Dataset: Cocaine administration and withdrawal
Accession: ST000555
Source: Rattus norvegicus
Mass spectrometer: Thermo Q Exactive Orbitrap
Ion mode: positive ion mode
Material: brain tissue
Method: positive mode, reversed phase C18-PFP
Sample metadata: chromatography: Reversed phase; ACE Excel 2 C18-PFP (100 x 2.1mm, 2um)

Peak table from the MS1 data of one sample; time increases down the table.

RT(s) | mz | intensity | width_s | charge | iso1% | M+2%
354 | 737.6 | 9.3e4 | 4 | - | - | -
354 | 750.7 | 5.4e4 | 3 | - | - | -
354 | 632.3 | 5.0e4 | 7 | - | - | -
354 | 762.8 | 3.9e4 | 3 | - | - | -
356 | 199.0 | 8.6e4 | 5 | - | - | -
356 | 268.8 | 3.7e4 | 2 | - | - | -
357 | 274.3 | 3.8e4 | 11 | - | - | -
357 | 96.8 | 1.5e5 | 2 | - | - | -
357 | 101.2 | 1.0e5 | 2 | - | - | -
357 | 198.9 | 1.0e5 | 4 | - | - | -
357 | 288.3 | 4.9e4 | 8 | - | - | -
357 | 204.2 | 4.8e4 | 1 | - | - | -
357 | 105.1 | 3.7e4 | 2 | - | - | -
357 | 196.9 | 3.3e4 | 2 | - | - | -
358 | 882.4 | 8.0e4 | 3 | - | - | -
358 | 440.2 | 3.5e4 | 1 | - | - | -
358 | 453.3 | 6.7e4 | 5 | - | - | -
358 | 438.5 | 4.8e4 | 5 | - | - | -
358 | 781.8 | 4.2e4 | 3 | - | - | -
359 | 495.7 | 1.2e5 | 3 | - | - | -
359 | 890.2 | 1.1e5 | 2 | 1 | 68 | -
359 | 428.8 | 8.2e4 | 3 | - | - | -
359 | 742.4 | 7.1e4 | 3 | - | - | -
359 | 635.1 | 5.7e4 | 4 | - | - | -
359 | 889.1 | 5.5e4 | 2 | - | - | -
359 | 945.1 | 4.7e4 | 3 | - | - | -
359 | 787.6 | 4.3e4 | 3 | 1 | 70 | -
359 | 794.8 | 4.3e4 | 3 | - | - | -
359 | 851.5 | 4.3e4 | 6 | - | - | -
359 | 614.8 | 3.9e4 | 4 | - | - | -
359 | 994.8 | 3.8e4 | 2 | - | - | -
359 | 468.2 | 3.6e4 | 13 | - | - | -
359 | 485.3 | 3.4e4 | 4 | - | - | -
359 | 603.4 | 1.4e5 | 3 | - | - | -
359 | 409.9 | 1.4e5 | 3 | - | - | -
359 | 618.7 | 1.3e5 | 3 | - | - | -
359 | 826.8 | 1.1e5 | 3 | - | - | -
359 | 496.2 | 1.0e5 | 3 | 1 | 46 | -
359 | 800.7 | 9.2e4 | 3 | - | - | -
359 | 495.3 | 8.2e4 | 4 | 1 | 51 | -
359 | 634.5 | 8.1e4 | 3 | - | - | -
359 | 929.1 | 7.1e4 | 2 | - | - | -
359 | 882.9 | 6.8e4 | 2 | - | - | -
359 | 825.9 | 6.3e4 | 3 | - | - | -
359 | 797.5 | 5.6e4 | 3 | - | - | -
359 | 761.8 | 5.5e4 | 2 | - | - | -
359 | 727.4 | 5.4e4 | 2 | 1 | 59 | -
359 | 943.2 | 5.4e4 | 3 | - | - | -
359 | 916.6 | 5.4e4 | 3 | - | - | -
359 | 439.8 | 5.3e4 | 2 | - | - | -
359 | 880.9 | 4.7e4 | 3 | - | - | -
359 | 748.7 | 4.6e4 | 3 | - | - | -
359 | 879.9 | 4.4e4 | 3 | - | - | -
359 | 910.2 | 4.2e4 | 3 | - | - | -
359 | 858.1 | 4.0e4 | 2 | - | - | -
359 | 992.2 | 4.0e4 | 2 | - | - | -
359 | 941.2 | 3.8e4 | 3 | - | - | -
359 | 833.2 | 3.8e4 | 3 | - | - | -
359 | 772.4 | 3.7e4 | 2 | - | - | -
359 | 785.5 | 3.7e4 | 2 | - | - | -
359 | 698.4 | 3.7e4 | 5 | - | - | -
359 | 678.1 | 3.6e4 | 1 | - | - | -
359 | 986.1 | 3.4e4 | 7 | - | - | -
359 | 723.2 | 3.4e4 | 2 | - | - | -
359 | 867.9 | 3.3e4 | 4 | - | - | -
360 | 504.2 | 1.5e5 | 4 | - | - | -
360 | 428.0 | 1.3e5 | 3 | - | - | -
360 | 695.0 | 1.3e5 | 3 | - | - | -
360 | 816.5 | 1.3e5 | 3 | - | - | -
360 | 409.4 | 1.1e5 | 3 | - | - | -
360 | 998.4 | 6.6e4 | 3 | - | - | -
360 | 914.1 | 6.2e4 | 3 | 1 | 73 | -
360 | 918.1 | 6.0e4 | 2 | - | - | -
360 | 822.2 | 5.9e4 | 2 | 1 | 35 | -
360 | 534.7 | 5.6e4 | 3 | 1 | 54 | -
360 | 797.7 | 5.4e4 | 3 | - | - | -
360 | 685.6 | 5.4e4 | 3 | - | - | -
360 | 887.4 | 5.4e4 | 2 | - | - | -
360 | 913.4 | 5.0e4 | 3 | - | - | -
360 | 513.9 | 4.6e4 | 3 | 1 | 31 | -
360 | 905.1 | 4.6e4 | 3 | 1 | 55 | -
360 | 786.5 | 4.5e4 | 4 | - | - | -
360 | 702.2 | 4.1e4 | 2 | - | - | -
360 | 955.9 | 4.1e4 | 3 | - | - | -
360 | 959.9 | 4.1e4 | 1 | 1 | 65 | -
360 | 704.7 | 3.9e4 | 3 | - | - | -
360 | 949.8 | 3.8e4 | 2 | - | - | -
360 | 857.3 | 3.6e4 | 2 | - | - | -
360 | 510.4 | 3.5e4 | 3 | - | - | -
360 | 683.3 | 3.5e4 | 3 | 1 | 69 | -
360 | 684.8 | 3.4e4 | 3 | - | - | -
360 | 711.0 | 3.4e4 | 3 | - | - | -
360 | 748.0 | 3.3e4 | 1 | - | - | -
360 | 995.5 | 3.3e4 | 3 | - | - | -
360 | 502.6 | 1.0e5 | 3 | - | - | -
360 | 429.3 | 9.7e4 | 2 | - | - | -
360 | 743.5 | 9.2e4 | 2 | 1 | 38 | -
360 | 883.5 | 8.6e4 | 3 | - | - | -
360 | 533.6 | 7.8e4 | 2 | - | - | -
360 | 680.7 | 7.5e4 | 3 | 1 | 45 | -
360 | 661.3 | 6.7e4 | 3 | - | - | -
360 | 953.9 | 5.0e4 | 3 | - | - | -
360 | 829.0 | 4.8e4 | 2 | - | - | -
360 | 662.4 | 4.8e4 | 3 | 1 | 62 | -
360 | 532.6 | 4.7e4 | 2 | - | - | -
360 | 660.0 | 4.7e4 | 4 | - | - | -
360 | 671.6 | 4.6e4 | 2 | - | - | -
360 | 538.2 | 4.3e4 | 4 | - | - | -
360 | 911.0 | 4.3e4 | 2 | 1 | 71 | -
360 | 511.2 | 3.9e4 | 3 | - | - | -
360 | 636.4 | 3.9e4 | 4 | - | - | -
360 | 782.7 | 3.8e4 | 2 | - | - | -
360 | 659.1 | 3.6e4 | 3 | - | - | -
360 | 562.3 | 3.6e4 | 5 | - | - | -
360 | 579.2 | 3.6e4 | 4 | - | - | -
360 | 490.3 | 3.5e4 | 4 | - | - | -
360 | 794.0 | 3.4e4 | 5 | - | - | -
360 | 721.4 | 3.3e4 | 3 | - | - | -
360 | 855.0 | 3.3e4 | 3 | - | - | -
361 | 176.1 | 1.4e5 | 3 | - | - | -
361 | 455.1 | 1.1e5 | 4 | 1 | 29 | -
361 | 439.2 | 5.6e4 | 3 | - | - | -
361 | 577.2 | 5.3e4 | 4 | - | - | -
361 | 536.1 | 5.0e4 | 2 | - | - | -
361 | 790.4 | 4.3e4 | 5 | 1 | 69 | -
361 | 530.1 | 3.8e4 | 3 | - | - | -
361 | 377.1 | 3.7e4 | 16 | - | - | -
361 | 326.1 | 3.7e4 | 3 | - | - | -
361 | 414.6 | 3.4e4 | 5 | - | - | -
361 | 440.2 | 3.4e4 | 2 | - | - | -
361 | 637.1 | 3.3e4 | 4 | - | - | -
361 | 204.0 | 1.0e5 | 2 | - | - | -
361 | 207.8 | 1.0e5 | 3 | - | - | -
361 | 288.7 | 9.1e4 | 2 | - | - | -
361 | 328.1 | 7.4e4 | 4 | - | - | -
361 | 334.8 | 5.9e4 | 2 | 1 | 37 | -
361 | 203.2 | 5.7e4 | 2 | - | - | -
361 | 274.2 | 5.5e4 | 2 | - | - | -
361 | 242.8 | 4.4e4 | 5 | - | - | -
361 | 256.1 | 4.2e4 | 5 | - | - | -
361 | 318.4 | 3.2e4 | 3 | - | - | -
361 | 256.8 | 1.6e5 | 3 | - | - | -
361 | 314.2 | 4.9e4 | 6 | - | - | -
361 | 274.9 | 4.4e4 | 4 | - | - | -
362 | 611.3 | 6.1e4 | 15 | - | - | -
362 | 262.9 | 4.4e4 | 3 | - | - | -
362 | 271.0 | 3.9e4 | 18 | - | - | -
362 | 174.3 | 7.1e4 | 5 | - | - | -
362 | 288.1 | 5.2e4 | 3 | - | - | -
364 | 268.2 | 5.4e4 | 7 | - | - | -
364 | 609.4 | 1.1e5 | 14 | - | - | -
364 | 607.6 | 7.6e4 | 10 | - | - | -
365 | 409.1 | 8.1e4 | 3 | - | - | -
365 | 486.3 | 4.6e4 | 3 | - | - | -
365 | 376.1 | 4.5e4 | 15 | - | - | -
365 | 299.9 | 3.8e4 | 2 | - | - | -
365 | 300.8 | 3.5e4 | 4 | - | - | -
365 | 388.1 | 3.2e4 | 16 | - | - | -
366 | 284.6 | 3.3e4 | 4 | - | - | -
367 | 660.3 | 7.8e4 | 4 | - | - | -
367 | 612.2 | 6.7e4 | 5 | 1 | 60 | -
367 | 728.3 | 4.9e4 | 5 | 1 | 64 | -
367 | 904.5 | 4.6e4 | 8 | - | - | -
367 | 614.2 | 4.0e4 | 7 | 1 | 46 | -
368 | 667.3 | 3.4e4 | 5 | - | - | -
368 | 410.8 | 8.7e4 | 3 | - | - | -
368 | 393.1 | 8.5e4 | 2 | - | - | -
368 | 658.2 | 6.5e4 | 4 | 1 | 59 | -
368 | 604.4 | 5.6e4 | 12 | - | - | -
368 | 654.2 | 4.6e4 | 3 | 1 | 57 | -
368 | 274.2 | 3.5e4 | 4 | - | - | -
368 | 414.7 | 3.4e4 | 4 | - | - | -
369 | 606.3 | 5.4e4 | 15 | - | - | -
369 | 413.0 | 4.8e4 | 3 | - | - | -
369 | 412.1 | 4.7e4 | 4 | - | - | -
369 | 489.4 | 3.7e4 | 5 | - | - | -
369 | 532.1 | 6.0e4 | 4 | - | - | -
370 | 338.4 | 1.3e5 | 3 | 1 | 29 | 9
371 | 610.3 | 1.1e5 | 14 | - | - | -
371 | 274.8 | 5.0e4 | 7 | - | - | -
372 | 314.4 | 4.1e4 | 6 | - | - | -
373 | 636.3 | 8.3e4 | 5 | 1 | 51 | 23
373 | 423.0 | 5.9e4 | 4 | 1 | 41 | -
373 | 300.2 | 4.8e4 | 16 | - | - | -
373 | 288.8 | 4.8e4 | 9 | - | - | -
373 | 254.2 | 3.8e4 | 10 | - | - | -
374 | 141.2 | 1.5e5 | 14 | - | - | -
374 | 268.7 | 1.4e5 | 9 | - | - | -
374 | 251.1 | 8.8e4 | 14 | - | - | -
374 | 865.2 | 3.3e4 | 3 | - | - | -
374 | 700.2 | 6.1e4 | 3 | 1 | 72 | 28
374 | 254.8 | 5.3e4 | 9 | - | - | -
374 | 279.2 | 4.2e4 | 26 | - | - | -
374 | 635.6 | 3.5e4 | 6 | - | - | -
374 | 684.1 | 3.3e4 | 5 | - | - | -
374 | 537.3 | 3.2e4 | 4 | - | - | -
374 | 155.1 | 1.1e5 | 10 | - | - | -
374 | 602.3 | 4.4e4 | 14 | - | - | -
375 | 234.0 | 3.6e4 | 24 | - | - | -
375 | 212.8 | 8.1e4 | 10 | - | - | -
